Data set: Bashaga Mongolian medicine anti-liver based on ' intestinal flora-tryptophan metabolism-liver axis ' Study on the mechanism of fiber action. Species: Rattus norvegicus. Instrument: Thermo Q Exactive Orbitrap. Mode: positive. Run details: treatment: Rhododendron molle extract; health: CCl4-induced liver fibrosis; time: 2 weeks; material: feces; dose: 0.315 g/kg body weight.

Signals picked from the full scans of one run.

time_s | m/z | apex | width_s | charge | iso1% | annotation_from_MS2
564 | 425.3411 | 2.1e7 | 11 | 1 | 34 |
564 | 429.3185 | 8.6e6 | 11 | - | - |
564 | 407.3307 | 7.5e6 | 11 | 1 | 33 |
564 | 423.3619 | 5.6e6 | 17 | 1 | 33 |
564 | 443.3522 | 4.3e6 | 8 | 1 | 25 |
566 | 427.3568 | 5.0e7 | 9 | 1 | 31 | C29H47O2+
566 | 409.3461 | 4.7e7 | 9 | 1 | 32 | C29H45O+
566 | 177.1638 | 9.5e6 | 11 | 1 | 12 |
566 | 391.3356 | 6.4e6 | 9 | 1 | 34 |
568 | 324.2894 | 1.3e7 | 9 | 1 | 19 | C20H38NO2+
568 | 441.3720 | 4.2e6 | 17 | 1 | 29 |
568 | 393.2993 | 3.5e6 | 9 | - | - |
568 | 607.4537 | 3.2e6 | 9 | 1 | 43 |
570 | 441.3361 | 3.7e7 | 9 | 1 | 32 | C29H45O3+
570 | 365.3048 | 8.7e6 | 9 | 1 | 24 | C23H41O3+
570 | 423.3254 | 4.5e6 | 9 | - | - | C29H43O2+
570 | 141.9834 | 4.5e6 | 24 | - | - |
577 | 371.2943 | 9.0e6 | 9 | 1 | 24 | C25H39O2+
577 | 309.2422 | 2.8e6 | 11 | 1 | 23 |
579 | 299.2579 | 7.7e7 | 9 | 1 | 21 |
579 | 281.2474 | 2.3e7 | 9 | 1 | 18 | C18H33O2+
579 | 253.2524 | 2.1e7 | 9 | 1 | 18 | C17H33O+
579 | 263.2368 | 1.6e7 | 9 | 1 | 18 |
579 | 245.2262 | 6.1e6 | 9 | - | - | C18H29+
579 | 396.2041 | 5.1e6 | 9 | 1 | 19 |
579 | 321.2398 | 3.2e6 | 9 | - | - |
581 | 524.3710 | 9.4e6 | 11 | 1 | 29 | LPC 18:0, C26H54NO7P [M+H]+
581 | 411.3255 | 3.8e6 | 11 | 1 | 22 |
583 | 130.1592 | 4.7e7 | 110 | - | - | C8H20N+
585 | 455.3340 | 2.3e7 | 11 | 1 | 25 | C24H48NaO6+
585 | 776.5717 | 3.2e6 | 13 | 1 | 38 | C38H82NO14+
590 | 441.3725 | 7.0e7 | 9 | 1 | 32 |
590 | 423.3618 | 4.5e7 | 9 | 1 | 32 |
590 | 732.5457 | 4.6e6 | 11 | 1 | 41 |
590 | 405.3513 | 2.9e6 | 9 | 1 | 32 |
590 | 420.3105 | 2.8e6 | 9 | 1 | 26 |
590 | 466.3292 | 2.7e6 | 11 | 1 | 23 |
592 | 688.5194 | 5.2e6 | 11 | 1 | 38 |
594 | 469.3287 | 6.6e6 | 9 | 1 | 26 |
594 | 644.4933 | 6.2e6 | 11 | 1 | 34 |
594 | 429.3360 | 5.6e6 | 9 | 1 | 30 | C28H45O3+
594 | 255.2317 | 5.5e6 | 9 | 1 | 18 | C16H31O2+
594 | 237.2211 | 4.8e6 | 11 | 1 | 16 |
594 | 287.2578 | 3.5e6 | 6 | - | - | C17H35O3+
594 | 437.3622 | 3.0e6 | 24 | - | - | C27H49O4+
596 | 280.2633 | 4.8e6 | 11 | 1 | 20 |
596 | 600.4674 | 4.7e6 | 13 | 1 | 34 | C30H62O10 [M+NH4]+
596 | 269.2473 | 4.4e6 | 9 | 1 | 19 |
598 | 269.2836 | 3.8e6 | 9 | - | - |
600 | 556.4415 | 4.5e6 | 11 | 1 | 30 |
603 | 407.3153 | 9.2e6 | 9 | 1 | 29 | C25H43O4+
603 | 512.4155 | 4.0e6 | 11 | 1 | 30 |
603 | 591.3649 | 3.6e6 | 9 | 1 | 32 |
603 | 441.2973 | 3.5e6 | 6 | 1 | 26 |
603 | 569.3831 | 3.0e6 | 6 | 1 | 36 |
605 | 425.3410 | 4.6e6 | 9 | 1 | 32 | C29H45O2+
605 | 468.3892 | 3.5e6 | 11 | 1 | 23 |
607 | 300.2894 | 1.7e7 | 9 | 1 | 19 |
607 | 263.2368 | 8.0e6 | 9 | 1 | 19 | C18H31O+
607 | 355.2840 | 7.3e6 | 9 | 1 | 23 |
607 | 337.2733 | 6.9e6 | 9 | 1 | 26 |
607 | 379.3203 | 4.3e6 | 9 | - | - | C24H43O3+
607 | 245.2261 | 3.0e6 | 9 | - | - | C18H29+
609 | 322.2738 | 3.3e6 | 9 | - | - |
609 | 525.3393 | 2.8e6 | 9 | 1 | 28 |
611 | 479.3131 | 3.4e6 | 11 | 1 | 37 |
613 | 409.3463 | 3.9e6 | 9 | 1 | 28 | C29H45O+
613 | 279.2317 | 3.3e6 | 11 | 1 | 19 | C18H31O2+
616 | 439.3568 | 2.8e7 | 9 | 1 | 29 |
616 | 506.3927 | 1.0e7 | 9 | 1 | 27 |
616 | 421.3462 | 8.5e6 | 9 | 1 | 28 |
616 | 484.4107 | 6.7e6 | 9 | 1 | 29 |
616 | 433.3399 | 5.1e6 | 9 | 1 | 24 |
616 | 462.2738 | 4.1e6 | 9 | 1 | 32 |
616 | 411.3605 | 2.8e6 | 26 | 1 | 32 |
618 | 267.2680 | 5.3e6 | 6 | 1 | 16 | C18H35O+
618 | 285.2785 | 3.0e6 | 9 | - | - |
620 | 313.2734 | 1.4e7 | 9 | 1 | 22 |
620 | 281.2473 | 9.7e6 | 9 | 1 | 17 |
620 | 331.2240 | 6.1e6 | 15 | 1 | 17 |
620 | 277.2160 | 3.3e6 | 15 | 1 | 18 | C18H29O2+
622 | 309.2421 | 7.5e6 | 15 | 1 | 21 |
624 | 464.2896 | 7.6e6 | 6 | 1 | 29 |
624 | 442.3073 | 4.0e6 | 6 | - | - |
624 | 497.3599 | 3.5e6 | 9 | 1 | 40 |
624 | 394.3161 | 2.8e6 | 11 | 1 | 22 | C20H44NO6+
624 | 443.3146 | 2.7e6 | 9 | - | - |
628 | 326.3051 | 2.1e7 | 9 | 1 | 19 |
628 | 369.3513 | 7.4e6 | 32 | 1 | 28 | C27H45+
628 | 181.0144 | 5.2e6 | 64 | 1 | 7 |
628 | 111.5222 | 3.6e6 | 51 | - | - |
628 | 342.3001 | 2.9e6 | 9 | 1 | 21 |
628 | 455.3496 | 2.7e6 | 9 | 1 | 28 |
631 | 139.9879 | 2.7e7 | 56 | 1 | 5 |
631 | 295.2630 | 1.7e7 | 8 | 1 | 20 |
631 | 263.2369 | 1.0e7 | 8 | 1 | 19 |
631 | 245.2262 | 3.2e6 | 11 | 1 | 19 | C18H29+
631 | 132.5313 | 2.9e6 | 69 | - | - |
631 | 314.3051 | 2.9e6 | 8 | 1 | 21 |
631 | 207.0174 | 2.8e6 | 54 | 1 | 9 |
